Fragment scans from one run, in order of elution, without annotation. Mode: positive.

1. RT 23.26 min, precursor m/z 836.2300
147.0654 21
149.0446 44
221.0839 62
222.0846 25
223.0802 34
225.0427 21
281.0507 45
282.0509 27
283.0480 48
287.0063 14
299.0609 22
301.0587 24
341.0168 17
343.0145 28
355.0692 57
356.0699 55
357.0673 100
358.0674 36
359.0637 27
361.0258 16
402.9815 15
417.0338 27

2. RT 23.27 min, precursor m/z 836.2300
267.0491 10
268.0196 7
269.0070 10
281.0619 19
282.1005 12
283.0727 24
284.0626 7
285.0746 6
343.0412 5
355.1154 53
356.1143 49
357.0775 100
358.0765 41
359.0802 28
430.0793 6
431.0734 14
432.1358 6
433.1109 5
505.0968 13
506.0995 7
507.0566 9
819.2356 5

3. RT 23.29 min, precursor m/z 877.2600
252.8390 11
283.1823 59
400.9502 12
403.8404 13
505.0810 13
595.7925 19
729.9561 23
788.8553 100
789.9542 55
819.7889 22
836.0541 42
839.6315 31
841.6181 16
862.7971 10

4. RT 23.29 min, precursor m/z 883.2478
415.1232 35
420.0868 25
432.2896 34
465.1866 25
476.9160 50
544.3173 33
645.5237 59
711.2227 25
737.4985 48
775.5422 44
785.2784 85
796.3678 29
797.6567 43
798.5233 31
823.3119 86
824.3840 58
825.9675 67
839.8706 38
846.8032 95
850.8969 75
864.4366 100
865.3917 28

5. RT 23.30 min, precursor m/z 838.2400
267.0014 7
267.9773 7
268.9740 10
281.0560 11
282.0031 14
283.0156 28
284.0430 13
284.9999 14
342.9846 7
355.0470 28
356.0390 36
357.0376 100
358.0432 72
359.0236 75
360.0257 22
361.0432 10
431.1038 10
432.0969 9
433.0147 11
505.0538 9
506.0497 11
507.0577 17

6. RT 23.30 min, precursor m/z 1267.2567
765.0337 4
877.9611 4
952.9764 9
966.8861 7
1040.8248 12
1054.9583 17
1128.9001 23
1129.5581 8
1142.8083 21
1144.9188 5
1153.9473 4
1160.8763 5
1177.5687 6
1215.5068 5
1216.8999 100
1217.7332 9
1219.7363 6
1231.2393 9
1232.9362 87
1233.7960 7
1237.5380 7
1250.6097 7

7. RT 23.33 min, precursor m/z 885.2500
268.0437 12
587.4113 15
713.2780 42
749.3734 27
751.8699 17
756.9268 19
794.4528 11
800.8434 8
825.6967 43
827.5687 57
838.7180 17
849.5962 9
854.4639 9
855.6638 22
867.3254 100
868.4600 41

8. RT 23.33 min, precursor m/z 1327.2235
531.9682 11
763.6404 6
1012.7190 6
1026.8264 8
1041.4316 5
1100.8406 41
1115.0394 21
1130.9893 17
1189.0023 26
1202.8132 10
1204.2583 20
1205.1287 40
1220.8696 56
1223.2128 8
1238.5249 7
1243.3450 28
1268.7706 9
1276.9506 81
1292.9409 100
1293.6046 10
1310.0917 6
1327.2124 11

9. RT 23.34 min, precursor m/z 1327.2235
817.9652 10
1012.3094 13
1098.8553 36
1100.0022 16
1129.2186 13
1187.2906 32
1188.0118 60
1201.7314 28
1203.1245 25
1204.1005 53
1219.8638 69
1221.7324 6
1238.0557 13
1242.2595 39
1245.4258 25
1269.6295 27
1276.0859 100
1278.8105 9
1289.7247 8
1290.8014 10
1292.0532 81
1308.5994 6

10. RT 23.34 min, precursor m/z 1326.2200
324.9781 6
1039.0569 10
1054.1332 12
1098.9757 27
1114.8756 10
1186.9263 68
1201.0653 21
1202.4408 8
1203.0845 35
1204.0691 14
1208.3372 9
1218.9470 30
1221.8921 7
1237.7081 26
1238.7373 8
1241.2849 65
1260.8961 7
1268.3960 10
1275.0693 100
1289.9623 13
1291.0897 75
1295.9980 8

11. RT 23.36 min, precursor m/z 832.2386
147.0654 14
149.0447 26
207.0322 8
221.0841 50
225.0425 13
239.0949 12
266.9988 13
281.0509 51
285.0095 15
299.0612 25
326.9654 7
341.0175 27
344.9762 6
355.0694 100
359.0282 15
400.9839 13
415.0363 25
429.0880 7

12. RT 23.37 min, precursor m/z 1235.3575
281.0848 32
326.8246 15
342.1118 10
355.0312 17
356.1196 60
416.1360 14
429.1030 10
430.1684 27
504.0285 38
504.6689 12
519.0388 15
893.9442 12
1013.9464 19
1014.9415 13
1126.8895 10
1147.9255 20
1185.2087 19
1186.5652 100
1187.2531 46
1198.3268 17
1201.0110 75
1218.6204 16

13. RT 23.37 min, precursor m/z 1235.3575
268.0502 18
281.1935 17
282.1065 11
341.1531 23
355.0356 52
356.1503 15
372.0848 6
428.9842 42
429.9770 21
445.3964 6
448.2946 8
504.4517 9
688.9066 14
814.8431 5
1185.0824 5
1186.2540 100
1200.1716 9
1219.1088 7

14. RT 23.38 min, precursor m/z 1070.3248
250.9175 8
267.1294 31
268.1436 9
281.0989 40
282.0499 10
324.9996 24
326.0829 8
341.0611 63
342.0995 27
355.0388 100
356.0585 46
359.0094 9
371.0634 90
372.0854 46
429.0722 62
430.0885 39
445.1234 83
446.0939 58
503.0980 16
504.1733 18
519.0422 18
520.1110 14

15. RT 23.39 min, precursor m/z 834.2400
147.0654 25
149.0447 45
221.0843 71
222.0841 17
223.0805 13
225.0428 16
239.0938 16
266.9989 16
281.0509 73
282.0513 22
283.0482 27
285.0093 18
299.0612 31
301.0602 13
341.0173 30
343.0147 23
355.0694 100
356.0701 49
357.0673 72
402.9825 13
415.0362 20
417.0334 18

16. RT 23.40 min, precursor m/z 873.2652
569.3530 29
589.6000 12
733.1545 7
737.1792 25
784.8490 35
791.5536 9
812.5879 8
815.6021 27
826.7955 100
831.6744 22
837.3763 9
842.4642 8
855.6976 26
856.8602 19
858.5795 9
860.3912 13
862.6353 23

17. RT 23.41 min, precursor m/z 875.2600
609.0292 54
743.1982 47
793.3777 25
808.4083 46
839.5455 31
848.6488 87
858.8702 76
860.7935 100
869.4373 32

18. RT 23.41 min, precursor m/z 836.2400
147.0654 27
149.0447 48
151.0412 18
221.0843 58
222.0845 26
223.0806 33
225.0418 17
281.0509 42
282.0518 29
283.0483 46
287.0053 16
299.0613 26
301.0584 22
341.0158 16
342.0176 18
343.0156 25
355.0692 58
356.0701 55
357.0676 100
358.0675 36
359.0642 30
417.0341 24

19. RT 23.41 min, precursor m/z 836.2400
222.0645 6
266.9993 10
268.2934 6
269.0294 9
281.0143 16
282.0444 11
283.0259 25
355.0001 51
356.0119 47
356.9867 100
357.9371 41
359.0038 28
430.0847 6
431.0541 11
431.9980 7
433.1160 7
504.1118 7
505.1128 15
506.0818 8
507.0817 10
581.0987 5
818.8884 12

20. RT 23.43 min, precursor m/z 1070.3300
251.0267 8
266.9036 32
268.9603 8
281.0356 30
285.0155 11
297.1537 4
324.9516 20
340.9732 60
355.0244 83
359.0341 7
371.0265 94
415.0619 5
429.0109 69
445.0359 100
503.1245 20
519.0184 22

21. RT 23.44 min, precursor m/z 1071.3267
266.9839 29
268.1630 29
281.0110 35
325.0605 33
325.9700 26
341.1266 26
342.1812 34
343.0138 37
355.0623 100
356.1411 78
357.1066 28
371.1755 92
372.1945 81
373.0998 33
374.0688 35
429.1280 59
430.1378 71
431.0853 34
445.0558 68
446.1346 53
447.1688 71
520.1443 26

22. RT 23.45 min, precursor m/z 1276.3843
683.0374 12
803.5368 7
1026.2632 5
1084.8516 5
1100.4352 8
1101.6666 5
1114.6884 7
1173.1310 23
1187.9895 50
1188.9764 100
1192.6139 19
1219.4067 15
1223.9392 5
1236.7306 8
1238.9448 5
1241.8123 14
1248.5345 21
1258.5979 5
1260.0323 16

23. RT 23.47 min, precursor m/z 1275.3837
341.0433 6
698.1753 13
787.5959 7
892.2041 8
1011.8608 7
1099.9166 29
1112.8682 17
1114.0060 38
1133.4938 7
1140.6095 4
1172.7191 14
1186.0553 5
1186.8741 10
1188.0480 100
1224.7515 14
1235.3483 7
1240.8962 8
1257.8577 29
1258.9720 16

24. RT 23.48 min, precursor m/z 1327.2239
417.1487 13
597.8640 13
638.0746 13
912.7994 13
945.7988 17
1042.0717 6
1057.6079 4
1101.3651 13
1114.8414 34
1130.8979 15
1136.3987 6
1188.9305 37
1203.0010 15
1204.9993 82
1210.3467 8
1219.1924 30
1239.7675 54
1277.1874 17
1277.8241 12
1279.0913 90
1292.8727 100
1300.2935 7

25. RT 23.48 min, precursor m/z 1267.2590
731.7993 5
966.0299 4
981.2349 17
1040.0162 5
1041.1376 14
1055.0308 7
1127.6342 6
1129.0287 27
1145.2147 8
1160.3971 4
1178.8860 9
1179.9824 17
1209.7662 6
1217.0583 100
1230.0438 4
1231.2581 5
1232.3180 7
1233.2789 49
1236.8881 4
1248.8312 6
1250.9102 13

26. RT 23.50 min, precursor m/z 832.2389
147.0657 14
149.0448 25
207.0323 8
221.0842 47
225.0427 12
239.0949 11
266.9988 13
281.0510 51
285.0096 16
299.0615 26
326.9659 6
341.0174 29
344.9770 5
355.0696 100
359.0286 15
400.9842 13
415.0364 21
429.0888 7

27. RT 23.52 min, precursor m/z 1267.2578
563.0623 8
802.9691 6
823.1935 10
898.6171 5
914.2339 8
1039.1385 16
1040.2323 11
1053.1525 6
1054.0771 16
1126.7056 4
1128.1986 17
1128.9156 11
1142.1996 10
1146.0094 8
1160.0490 5
1179.6781 15
1216.1685 100
1231.7073 19
1232.3845 23
1248.5267 4
1249.9751 5

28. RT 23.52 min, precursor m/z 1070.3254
266.9218 29
325.1852 16
326.9686 14
340.9962 100
342.0629 21
355.0110 68
355.9952 15
357.0962 34
371.1248 75
372.1295 39
373.0656 44
414.9242 13
429.0981 44
431.0907 32
445.0635 84
446.0887 47
447.0614 29
520.0013 15
521.1303 25
956.5350 17
1054.1650 24
1055.9568 35

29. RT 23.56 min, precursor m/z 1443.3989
325.0791 7
327.0527 11
341.0879 15
342.0235 5
343.1496 7
355.0910 37
356.1304 10
357.1352 5
371.0412 8
415.1276 8
429.0320 50
430.0484 32
431.0799 9
503.1495 18
652.4019 5
1171.0580 7
1391.5601 9
1392.8593 21
1405.5919 5
1407.6788 24
1408.4442 23
1409.2025 100

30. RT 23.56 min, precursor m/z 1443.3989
324.9850 8
341.0603 39
355.0663 37
356.2249 17
372.2505 10
429.1317 37
430.1022 21
445.3369 10
503.0688 31
504.1349 14
873.7222 12
1184.9719 6
1354.9093 5
1392.1090 14
1405.8853 9
1407.2307 44
1408.2504 100

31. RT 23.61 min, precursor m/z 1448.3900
104.1348 52
140.9371 54
228.2194 61
339.0076 61
365.2954 70
484.3939 82
566.1420 57
585.9650 69
614.8334 75
662.3492 61
672.9675 58
673.0375 60
677.9753 61
708.5702 61
852.1647 67
885.6760 68
912.3867 69
1054.2147 63
1109.2893 92
1432.3240 100

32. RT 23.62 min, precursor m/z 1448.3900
1322.8820 38
1411.1776 61
1412.2750 57
1413.2235 100

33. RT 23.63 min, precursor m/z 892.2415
147.0656 19
149.0449 35
207.0325 19
221.0843 72
225.0429 28
239.0948 15
266.9988 19
281.0512 59
285.0097 21
295.1031 4
299.0615 27
326.9659 7
341.0177 100
344.9771 6
355.0697 98
359.0284 47
400.9842 19
415.0368 21
429.0889 32
475.0021 4

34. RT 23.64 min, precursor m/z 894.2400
147.0656 27
149.0447 59
207.0322 21
221.0843 98
225.0429 34
239.0948 26
266.9991 21
281.0507 66
282.0508 21
283.0485 22
285.0102 25
299.0621 33
341.0176 96
342.0180 45
343.0157 49
355.0698 100
356.0702 52
357.0677 55
359.0284 50
360.0294 22
361.0262 25
429.0889 24

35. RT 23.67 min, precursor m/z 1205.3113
281.1691 25
297.1160 9
324.9325 11
341.0425 72
355.0429 100
356.0039 28
357.0740 45
371.0200 67
372.1078 29
373.1559 13
429.0759 56
430.0436 37
431.0909 42
445.0366 81
446.1055 34
505.0062 12
788.8212 11
804.9704 11
1067.1858 23
1117.7683 23
1118.8677 22
1155.1705 20

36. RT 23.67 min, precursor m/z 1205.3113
266.9676 29
281.1032 29
282.7206 9
324.9383 18
340.9805 40
342.0682 24
355.0622 100
356.0610 66
371.1561 78
372.0946 48
429.0439 67
430.1296 42
445.1616 28
446.1290 22
460.9813 9
984.1364 10
1008.5742 10
1043.8290 9
1116.9254 50
1117.7909 24
1175.0132 14
1187.0734 11

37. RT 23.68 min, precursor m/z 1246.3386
555.1918 13
571.1895 16
627.2806 94
734.6183 14
757.2110 44
936.9075 18
1024.7201 52
1099.6925 35
1137.9250 22
1141.4022 16
1157.5942 17
1158.9429 100
1159.6161 25
1161.8170 85
1189.3868 10
1228.9740 90
1229.8868 20

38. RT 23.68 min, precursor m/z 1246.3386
370.3954 22
431.0880 35
541.6851 65
558.3328 9
746.5137 6
756.6055 26
1089.0645 12
1102.6621 18
1110.5992 23
1112.7838 14
1158.8706 8
1164.1605 21
1165.5162 29
1175.6127 45
1178.2223 28
1186.6003 70
1188.5221 37
1203.8417 15
1209.1184 15
1210.5149 29
1227.8112 100

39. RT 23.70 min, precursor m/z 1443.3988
342.0840 9
343.4158 10
355.1685 27
356.9841 27
429.0497 26
430.0858 49
431.2645 5
503.0450 26
504.0927 6
505.2138 14
742.8614 5
1038.2856 5
1081.0355 5
1222.0381 4
1249.2222 7
1277.1357 7
1353.1254 4
1354.8695 9
1355.8433 6
1404.7319 4
1408.5231 86
1409.2219 100

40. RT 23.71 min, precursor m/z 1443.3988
341.0917 18
355.1812 79
356.0628 22
358.9553 16
371.1824 19
429.1373 54
445.1685 16
503.1119 15
799.2920 8
1096.3666 8
1160.1140 9
1176.7732 18
1220.4672 11
1265.9586 10
1266.9110 17
1339.0604 10
1352.9791 9
1354.0039 14
1354.7490 9
1355.6591 25
1407.5752 72
1408.3392 100

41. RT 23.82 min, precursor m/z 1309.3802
341.9212 21
354.9888 20
356.0110 10
429.0834 33
430.0098 30
431.0504 12
504.0375 12
577.2775 11
875.0959 10
1020.9969 13
1088.1898 13
1098.8457 16
1101.0784 11
1219.9797 11
1220.8257 20
1221.9215 16
1243.6620 11
1244.9523 10
1251.2781 11
1260.5253 67
1261.1969 100
1275.1909 41

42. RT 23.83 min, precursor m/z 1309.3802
299.0284 13
326.9992 11
341.1861 10
354.8789 22
371.0868 11
416.0216 9
428.9880 27
430.1103 25
503.0357 49
667.1019 10
669.1600 10
1022.1342 10
1086.9031 14
1146.6245 15
1204.8326 10
1220.7798 26
1221.6608 29
1258.5576 10
1259.5823 100
1260.3501 75
1274.1431 13
1292.9430 9

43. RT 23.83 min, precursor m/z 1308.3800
281.1712 40
325.0710 11
327.0929 12
341.0803 21
355.0564 85
370.9720 12
429.0945 47
503.1216 46
577.2310 11
729.0099 18
1111.0554 17
1144.9808 19
1217.9719 14
1219.9340 47
1220.9702 15
1223.4860 23
1248.3534 19
1258.0839 41
1259.2767 100
1272.0002 19
1273.3087 69
1289.6105 21

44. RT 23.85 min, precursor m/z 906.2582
147.0656 20
149.0448 35
207.0322 17
221.0843 74
225.0428 29
239.0950 18
266.9988 17
281.0511 56
285.0096 19
295.1031 5
299.0614 28
326.9654 6
341.0176 93
344.9762 5
355.0696 100
359.0284 44
400.9843 20
415.0366 20
418.9947 4
429.0885 34
475.0030 6

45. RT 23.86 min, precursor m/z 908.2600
147.0656 34
149.0448 57
207.0323 25
221.0842 100
225.0428 40
239.0948 22
266.9987 21
281.0510 62
282.0513 21
283.0482 20
285.0095 22
299.0614 28
341.0175 88
342.0178 43
343.0156 47
355.0696 96
356.0704 51
357.0677 54
359.0280 43
361.0258 23
429.0886 24
431.0872 21

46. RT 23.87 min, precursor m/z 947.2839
391.1280 25
511.5785 28
672.8010 45
713.1946 29
802.4882 18
818.5342 81
831.6825 21
862.6012 65
887.7408 15
888.7838 42
914.6913 45
917.6885 32
920.4720 19
928.4417 100
929.5078 40
930.7363 42
933.6395 44

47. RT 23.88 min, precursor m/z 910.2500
147.0654 33
149.0447 65
221.0841 100
222.0845 33
223.0805 47
225.0426 42
281.0505 53
282.0515 27
283.0483 48
299.0619 24
301.0584 24
341.0172 59
342.0177 49
343.0152 87
344.0161 26
355.0692 54
356.0705 51
357.0671 93
358.0673 33
359.0325 26
361.0262 44
431.0847 27

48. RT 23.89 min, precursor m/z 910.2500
267.0378 6
269.0240 5
280.9336 9
281.9689 8
282.9781 10
340.9536 19
341.9557 15
342.9219 25
343.9970 11
344.8993 7
354.9505 31
355.9623 30
356.9926 42
357.9720 15
358.9737 13
428.9727 33
430.0233 48
431.0063 100
431.9974 43
432.9410 36
505.0496 6
892.9196 8

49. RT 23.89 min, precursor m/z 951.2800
311.1396 22
428.3484 26
429.1093 18
474.8610 29
594.8773 75
668.8795 59
729.8631 51
788.8475 27
789.9930 24
832.1808 32
862.7423 92
863.8834 32
866.3846 67
910.5555 34
911.7178 73
923.6361 61
933.6475 81
934.9179 100
937.6833 34

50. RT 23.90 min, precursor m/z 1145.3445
251.9874 22
255.1223 19
267.0252 58
281.0303 23
325.9868 14
326.9117 14
340.9684 40
342.0433 50
343.1929 14
355.0559 59
356.0120 33
357.1137 42
370.9434 53
372.0408 100
373.0667 21
429.0021 37
444.9780 91
447.0032 40
502.9708 26
505.2302 26
1058.6608 13
1115.6980 15

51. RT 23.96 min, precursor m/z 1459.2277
1159.9946 8
1174.0435 6
1233.9667 17
1247.2172 7
1247.9922 30
1261.9908 6
1321.0752 5
1321.9862 28
1335.2238 20
1336.1169 100
1351.2705 7
1352.1094 20
1409.3860 5
1410.1151 27
1423.9348 14
1426.1317 7

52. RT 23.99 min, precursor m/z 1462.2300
1071.7083 11
1072.9075 10
1074.9691 11
1129.3450 7
1148.9701 10
1161.1427 5
1162.9736 18
1234.0635 5
1235.0016 4
1237.2439 14
1249.8704 21
1263.6200 8
1264.9087 8
1324.0641 12
1325.0209 40
1339.0004 72
1341.2112 6
1413.0449 100
1427.1666 11
1443.4233 16

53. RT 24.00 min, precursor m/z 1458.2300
1144.8365 4
1158.8057 9
1232.9082 18
1246.8877 34
1260.9185 7
1320.8405 43
1334.9043 100
1350.9893 19
1408.9027 40
1423.2147 5
1424.9014 8

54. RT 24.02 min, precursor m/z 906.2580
147.0654 20
149.0447 40
207.0322 16
221.0842 77
225.0427 29
239.0948 18
266.9994 17
281.0510 57
285.0089 20
295.1025 7
299.0614 30
326.9638 6
341.0175 92
344.9753 5
355.0694 100
359.0284 44
400.9838 21
415.0361 21
429.0884 33
475.0039 5

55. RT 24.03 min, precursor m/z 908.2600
147.0652 32
149.0446 71
207.0329 31
221.0842 100
222.0853 23
225.0430 37
239.0944 25
281.0509 61
282.0508 23
285.0096 22
299.0612 35
341.0176 91
342.0184 42
343.0153 44
355.0695 99
356.0698 46
357.0676 56
359.0271 47
360.0284 21
361.0262 22
429.0891 25
431.0857 21

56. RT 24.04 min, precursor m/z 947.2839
354.2045 71
479.4441 18
518.8752 12
603.7045 44
753.2514 17
811.0811 16
838.4667 26
861.6100 43
886.8245 13
887.6666 24
888.6767 18
889.6287 62
902.7096 17
904.8094 26
907.7161 22
911.7163 60
918.4526 23
920.8589 24
928.7527 100
929.6136 29
930.6469 28
943.9016 12

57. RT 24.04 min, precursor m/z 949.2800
591.4388 17
614.2857 15
643.2489 57
709.5246 48
787.6196 20
793.5261 29
828.9042 47
845.4977 14
864.2460 60
888.6110 61
891.4172 27
910.7516 70
911.6910 20
912.6132 100
914.7842 19
918.4763 9
924.5904 11
930.7534 13
932.6419 50
934.5122 59
936.4493 24
944.8801 44

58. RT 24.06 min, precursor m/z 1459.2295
803.1390 11
938.9399 18
1014.0051 28
1160.9503 8
1161.9159 19
1234.0942 10
1234.9369 5
1235.9459 26
1250.0073 90
1263.8403 13
1265.3097 9
1298.8912 12
1323.1393 22
1324.0596 72
1335.9731 30
1337.9265 100
1338.5758 17
1411.1805 11
1412.1542 24
1414.9761 4
1426.0404 38
1427.8691 32

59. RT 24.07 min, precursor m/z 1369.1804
1159.9142 5
1173.9038 5
1247.8236 29
1335.3748 18
1336.0211 100
1352.0258 6

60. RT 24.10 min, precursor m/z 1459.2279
936.8823 7
1039.9996 12
1145.8933 24
1146.8400 10
1160.1642 5
1160.9827 14
1173.2753 6
1175.0848 5
1188.9431 4
1233.2953 13
1234.8585 48
1247.9689 33
1248.8749 45
1322.8489 54
1337.0963 100
1338.1063 5
1371.8281 5
1401.8695 19
1411.1085 68
1425.0695 74
1426.9636 22
1442.3510 17

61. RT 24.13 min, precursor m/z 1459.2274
1159.9897 14
1173.9713 5
1233.0259 5
1233.8921 25
1247.2640 10
1247.9930 33
1262.1309 8
1321.4622 17
1322.0833 42
1335.0640 24
1335.9845 100
1351.3718 4
1352.0304 25
1410.0294 51
1424.0546 29
1425.3932 5
1426.0421 14

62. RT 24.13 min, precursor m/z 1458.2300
1144.8387 6
1158.8741 11
1173.0022 8
1232.8286 28
1246.9431 45
1260.8990 9
1320.8860 57
1334.3210 18
1334.9469 100
1350.9908 19
1408.9479 43
1422.9114 22
1424.8273 12
1441.1724 5

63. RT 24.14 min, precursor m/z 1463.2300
461.3154 9
906.7955 13
1089.7930 7
1104.1316 6
1147.7958 29
1163.9108 9
1235.8998 6
1237.8702 36
1250.0188 35
1251.1442 8
1252.0618 31
1253.8839 6
1265.9863 8
1324.1959 10
1324.9642 8
1325.9030 100
1339.8997 51
1346.6785 7
1354.0656 24
1413.9468 65
1428.0630 33
1430.1677 13

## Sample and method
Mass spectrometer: LTQ Velos ETD
Study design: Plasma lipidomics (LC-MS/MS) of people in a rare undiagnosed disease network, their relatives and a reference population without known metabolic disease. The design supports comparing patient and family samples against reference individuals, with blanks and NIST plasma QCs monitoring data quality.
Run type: blank
Method: LC-MS/MS lipidomics positive mode
Study: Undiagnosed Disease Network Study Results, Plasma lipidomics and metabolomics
